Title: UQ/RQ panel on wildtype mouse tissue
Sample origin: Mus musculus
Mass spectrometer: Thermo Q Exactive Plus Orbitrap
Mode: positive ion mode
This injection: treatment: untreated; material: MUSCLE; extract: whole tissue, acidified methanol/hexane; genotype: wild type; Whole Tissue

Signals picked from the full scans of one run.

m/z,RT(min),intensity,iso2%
611.354,4.33,8.9e4,-
655.382,4.33,8.3e4,14
906.663,4.33,7.9e4,-
722.495,4.34,5.9e4,-
776.234,4.36,6.6e5,61
679.450,4.36,2.5e5,-
724.499,4.36,8.3e4,-
806.606,4.37,1.2e5,-
778.091,4.37,1.1e5,-
836.132,4.38,6.7e4,-
641.367,4.39,8.0e5,-
685.391,4.39,6.6e5,-
693.459,4.39,7.1e4,-
675.501,4.39,6.9e4,-
796.540,4.39,6.9e4,-
625.395,4.40,5.5e5,-
620.438,4.40,4.1e5,-
670.420,4.40,1.6e5,-
757.457,4.40,1.5e5,-
615.622,4.40,1.4e5,-
752.506,4.40,1.4e5,-
882.669,4.40,1.1e5,-
714.443,4.40,1.1e5,-
709.496,4.40,1.0e5,-
656.228,4.40,9.8e4,-
864.636,4.40,8.7e4,-
619.432,4.40,8.5e4,-
889.677,4.40,8.5e4,-
649.434,4.40,8.0e4,-
629.475,4.40,6.9e4,-
840.692,4.40,6.4e4,-
865.153,4.40,6.3e4,-
859.678,4.40,5.9e4,-
836.596,4.40,5.7e4,-
955.733,4.40,5.6e4,-
701.409,4.41,1.4e5,-
902.682,4.41,6.4e4,-
872.771,4.41,6.0e4,-
645.448,4.44,7.1e4,-
899.693,4.44,6.3e4,-
810.702,4.48,6.7e4,-
850.253,4.49,5.7e5,72
657.508,4.50,1.5e5,-
655.493,4.50,1.0e5,-
671.467,4.50,5.6e4,-
712.468,4.51,1.7e5,-
652.548,4.51,1.5e5,-
923.748,4.51,1.4e5,-
889.658,4.51,1.3e5,-
858.667,4.51,9.6e4,-
695.446,4.51,6.6e4,-
653.560,4.51,6.6e4,-
916.690,4.51,6.2e4,-
856.652,4.51,5.9e4,-
680.603,4.51,5.7e4,-
888.651,4.52,1.2e5,-
615.589,4.52,1.1e5,-
817.472,4.52,1.0e5,-
601.530,4.52,9.7e4,-
816.636,4.52,6.9e4,-
757.601,4.52,6.7e4,-
731.534,4.52,6.5e4,-
770.621,4.52,6.4e4,-
684.555,4.52,6.0e4,-
830.636,4.53,2.3e5,-
686.557,4.53,1.9e5,-
691.512,4.53,1.5e5,-
700.577,4.53,1.5e5,-
744.566,4.53,1.4e5,26
607.394,4.53,1.4e5,-
705.524,4.53,1.2e5,-
941.715,4.53,1.1e5,67
832.663,4.53,9.7e4,-
874.804,4.53,9.4e4,-
839.671,4.53,7.4e4,-
803.602,4.53,6.8e4,-
677.475,4.53,6.7e4,-
964.779,4.53,6.6e4,-
749.520,4.53,6.4e4,-
617.521,4.53,6.1e4,-
815.655,4.53,6.0e4,-
652.450,4.53,5.8e4,-
761.576,4.53,5.6e4,-
659.528,4.54,1.0e5,-
714.585,4.54,9.8e4,-
802.610,4.54,8.7e4,-
759.581,4.54,8.5e4,-
772.609,4.54,7.8e4,-
719.543,4.54,6.8e4,-
681.485,4.54,5.9e4,-
807.535,4.54,5.6e4,-
915.712,4.55,1.4e5,-
631.477,4.55,1.1e5,-
624.606,4.55,7.7e4,47
918.710,4.56,1.2e5,-
785.585,4.56,6.8e4,-
786.599,4.56,5.7e4,-
909.697,4.59,4.6e5,-
911.713,4.59,4.2e5,-
647.464,4.59,3.1e5,-
883.680,4.59,2.9e5,-
937.728,4.59,2.7e5,-
913.723,4.59,2.3e5,-
908.681,4.59,1.9e5,-
886.704,4.59,1.5e5,-
817.450,4.59,1.5e5,-
621.443,4.59,1.3e5,-
931.681,4.59,1.3e5,-
925.707,4.59,1.3e5,-
857.661,4.59,1.2e5,-
882.665,4.59,1.1e5,-
866.699,4.59,1.1e5,-
951.691,4.59,1.1e5,-
649.449,4.59,1.0e5,22
879.601,4.59,9.2e4,-
929.694,4.59,9.1e4,-
961.808,4.59,8.8e4,-
673.487,4.59,8.6e4,-
855.647,4.59,8.5e4,-
899.694,4.59,7.9e4,-
671.456,4.59,7.2e4,-
813.632,4.59,7.1e4,-
611.600,4.59,7.0e4,-
753.494,4.59,6.9e4,-
758.454,4.59,6.5e4,-
645.455,4.59,6.5e4,-
960.773,4.59,6.2e4,-
747.523,4.59,6.0e4,-
793.550,4.59,5.8e4,-
699.397,4.59,5.7e4,-
950.681,4.59,5.6e4,-
965.735,4.59,5.5e4,-
859.688,4.60,6.6e4,-
902.684,4.60,5.9e4,-
671.461,4.62,6.1e4,-
916.736,4.64,8.9e4,-
903.665,4.64,6.1e4,-
924.271,4.66,2.3e5,77
872.740,4.66,7.8e4,-
766.532,4.66,6.4e4,-
623.386,4.67,9.3e5,-
724.505,4.67,3.2e5,-
752.520,4.67,2.6e5,-
696.474,4.67,2.0e5,-
753.536,4.67,8.6e4,-
799.579,4.67,5.6e4,-
722.513,4.68,1.3e5,-
833.595,4.68,8.6e4,-
835.568,4.68,8.4e4,-
773.567,4.68,6.7e4,-
663.454,4.69,2.3e7,12
680.480,4.69,7.6e6,12
685.436,4.69,3.2e6,11
701.409,4.69,1.9e6,17
607.391,4.69,6.7e5,-
907.677,4.69,3.0e5,-
910.702,4.69,2.7e5,-
792.601,4.69,2.3e5,19
933.696,4.69,2.2e5,-
732.939,4.69,2.2e5,-
807.406,4.69,1.9e5,-
836.570,4.69,1.8e5,-
884.687,4.69,1.7e5,-
892.701,4.69,1.7e5,-
939.744,4.69,1.7e5,-
757.454,4.69,1.5e5,-
663.219,4.69,1.5e5,-
663.689,4.69,1.4e5,-
797.377,4.69,1.4e5,39
905.659,4.69,1.3e5,-
806.407,4.69,1.2e5,-
775.569,4.69,1.2e5,-
906.691,4.69,1.1e5,-
766.380,4.69,9.6e4,-
819.597,4.69,9.4e4,-
863.622,4.69,9.1e4,-
774.562,4.69,8.7e4,-
928.717,4.69,8.0e4,-
929.689,4.69,7.9e4,-
774.434,4.69,7.6e4,-
649.436,4.69,7.4e4,-
776.562,4.69,7.3e4,38
796.376,4.69,6.7e4,-
721.500,4.69,6.3e4,-
902.690,4.69,6.1e4,-
708.511,4.70,4.2e6,13
736.542,4.70,1.9e6,14
750.522,4.70,6.0e5,-
762.557,4.70,3.2e5,26
726.461,4.70,3.0e5,15
975.771,4.70,1.5e5,28
731.497,4.71,1.7e5,-
861.633,4.71,6.4e4,-
941.736,4.72,9.0e4,-
814.646,4.72,8.0e4,-
601.530,4.72,5.9e4,-
924.755,4.73,9.0e4,-
633.648,4.75,7.2e4,-
747.524,4.75,5.5e4,-
647.466,4.77,8.2e4,-
649.449,4.77,6.2e4,-
839.681,4.77,5.8e4,-
725.577,4.80,8.4e4,-
720.621,4.80,6.1e4,-
628.603,4.81,1.1e5,-
646.606,4.82,1.1e5,-
727.587,4.82,7.7e4,-
722.633,4.82,6.3e4,-
602.585,4.90,6.8e4,-
799.567,4.90,5.7e4,-
998.290,4.91,1.2e5,-
925.708,4.92,1.0e5,-
737.576,4.92,7.5e4,-
660.615,4.92,6.6e4,-
947.691,4.92,6.4e4,-
649.441,4.92,6.2e4,-
773.441,4.93,1.7e5,-
686.396,4.93,1.5e5,-
647.466,4.96,1.8e5,-
750.407,4.96,1.5e5,-
752.406,4.96,8.1e4,-
753.622,4.97,6.4e4,-
610.186,4.98,2.2e6,45
631.115,4.99,2.4e5,48
611.627,4.99,1.1e5,-
929.689,4.99,7.9e4,-
612.610,5.00,6.0e5,-
685.390,5.00,4.3e5,-
881.658,5.00,1.7e5,-
915.706,5.00,1.3e5,-
665.463,5.00,1.1e5,-
621.432,5.00,9.8e4,-
889.673,5.00,9.8e4,-
928.714,5.00,6.7e4,-
906.656,5.00,6.7e4,-
799.580,5.00,5.6e4,-
603.526,5.01,4.4e5,14
935.712,5.01,2.6e5,-
949.684,5.01,7.8e4,-
619.436,5.01,7.6e4,-
787.584,5.01,6.5e4,-
813.611,5.01,6.3e4,-
771.623,5.01,6.0e4,-
638.663,5.03,6.8e4,-
630.621,5.04,2.5e5,-
648.632,5.04,1.7e5,-
631.637,5.04,9.3e4,-
899.694,5.05,6.2e4,-
610.623,5.06,2.5e5,-
796.660,5.06,6.3e4,-
797.658,5.07,6.4e4,-
604.606,5.10,7.6e4,-
649.450,5.12,5.9e4,-
781.635,5.17,6.5e4,-
649.441,5.19,5.7e4,-
605.408,5.20,5.9e4,-
614.625,5.21,5.1e5,-
613.614,5.21,2.8e5,-
912.718,5.21,2.5e5,-
865.688,5.21,1.6e5,-
686.398,5.21,1.6e5,-
923.748,5.21,1.6e5,-
621.443,5.21,9.9e4,-
855.637,5.21,8.9e4,-
731.545,5.21,7.5e4,-
899.723,5.21,7.4e4,-
916.695,5.21,6.3e4,-
600.610,5.21,6.3e4,-
814.648,5.21,6.2e4,-
677.477,5.21,6.0e4,-
675.496,5.21,5.5e4,-
901.678,5.24,5.5e4,-
928.714,5.25,7.3e4,-
947.701,5.26,6.5e4,-
649.448,5.26,6.0e4,-
942.747,5.26,5.9e4,-
636.633,5.27,8.1e4,-
618.620,5.28,8.8e4,20
925.695,5.32,9.7e4,-
799.567,5.32,5.7e4,-
684.205,5.33,1.2e6,52
885.697,5.33,2.3e5,-
705.133,5.33,1.7e5,57
686.405,5.33,1.2e5,-
631.554,5.33,8.8e4,-
925.712,5.33,8.5e4,-
924.750,5.33,8.3e4,-
890.808,5.34,8.0e4,-
843.722,5.35,6.5e4,-
615.574,5.37,5.2e5,8
793.617,5.37,1.4e5,-
794.621,5.37,1.2e5,-
628.377,5.39,1.3e5,12
855.624,5.40,6.5e4,-
638.659,5.41,8.4e4,-
862.765,5.41,7.8e4,51
817.473,5.44,6.4e4,-
650.646,5.45,1.1e5,13
888.783,5.45,9.9e4,-
699.604,5.45,7.6e4,-
721.591,5.46,6.6e4,-
632.639,5.48,2.3e5,17
918.733,5.48,1.3e5,-
949.712,5.48,9.9e4,-
939.717,5.49,1.8e5,-
923.751,5.49,1.7e5,-
965.699,5.49,1.5e5,48
944.770,5.49,1.2e5,42
940.706,5.49,1.1e5,-
925.697,5.49,1.0e5,-
939.741,5.55,1.6e5,-
898.761,5.55,1.4e5,-
817.447,5.55,7.8e4,-
796.659,5.55,5.7e4,-
890.650,5.57,8.5e4,-
842.715,5.57,8.3e4,-
795.643,5.57,7.7e4,-
949.680,5.57,5.7e4,-
873.695,5.58,7.0e4,-
915.689,5.60,2.3e5,-
889.668,5.60,1.5e5,-
899.713,5.60,1.4e5,-
916.675,5.60,1.2e5,-
863.633,5.60,1.2e5,-
647.473,5.60,7.9e4,-
866.673,5.60,5.9e4,-
871.738,5.61,1.3e5,-
914.731,5.61,1.2e5,-
887.705,5.61,1.1e5,-
888.770,5.61,7.6e4,-
855.642,5.61,7.0e4,-
949.685,5.61,6.8e4,-
673.495,5.61,6.1e4,-
929.683,5.61,6.0e4,-
814.647,5.61,5.9e4,-
901.690,5.61,5.5e4,-
664.657,5.67,1.2e5,14
686.399,5.68,1.1e5,-
646.654,5.68,1.1e5,-
916.694,5.69,7.0e4,-
920.734,5.70,1.8e5,-
890.787,5.71,6.2e4,-
949.664,5.72,5.6e4,-
621.435,5.75,6.8e4,-
817.472,5.75,6.6e4,-
615.622,5.79,1.7e5,-
879.605,5.79,6.7e4,-
916.676,5.80,1.3e5,-
953.724,5.80,8.3e4,-
967.715,5.81,2.5e5,-
951.738,5.81,1.6e5,-
947.807,5.81,1.1e5,-
946.792,5.82,1.5e5,-
920.759,5.83,2.5e5,-
925.722,5.83,2.4e5,49
900.708,5.83,7.0e4,-
941.702,5.84,4.1e5,-
890.652,5.84,5.6e4,-
665.464,5.87,7.6e4,-
649.437,5.87,5.5e4,-
918.704,5.90,3.1e5,-
892.690,5.90,2.8e5,-
865.676,5.90,2.5e5,-
666.682,5.90,8.2e4,-
840.673,5.90,7.4e4,-
871.755,5.91,1.7e5,-
844.745,5.91,1.1e5,-
660.668,5.91,7.1e4,-
877.734,5.91,6.6e4,-
823.687,5.91,6.0e4,-
896.754,5.92,3.7e5,-
901.727,5.92,3.4e5,25
876.714,5.92,1.6e5,-
849.701,5.92,1.4e5,-
845.759,5.92,5.8e4,-
917.702,5.95,5.1e5,-
891.689,5.95,4.5e5,-
839.663,5.95,1.1e5,-
813.638,5.95,6.7e4,-
879.743,5.95,6.0e4,-
817.445,5.95,5.6e4,-
649.440,5.95,5.5e4,-
875.713,5.96,2.3e5,-
872.771,5.96,7.1e4,-
899.751,5.96,6.2e4,-
819.591,5.96,5.9e4,-
870.752,5.97,2.3e5,-
758.224,5.99,6.7e5,62
779.152,5.99,8.9e4,64
925.699,5.99,8.7e4,-
665.456,6.04,7.5e4,-
923.787,6.06,1.7e5,-
924.759,6.06,8.9e4,-
817.448,6.07,7.7e4,-
929.695,6.07,7.0e4,-
773.444,6.09,1.4e5,-
686.392,6.09,1.1e5,-
926.699,6.09,6.6e4,-
640.588,6.14,1.5e5,-
611.593,6.14,8.2e4,-
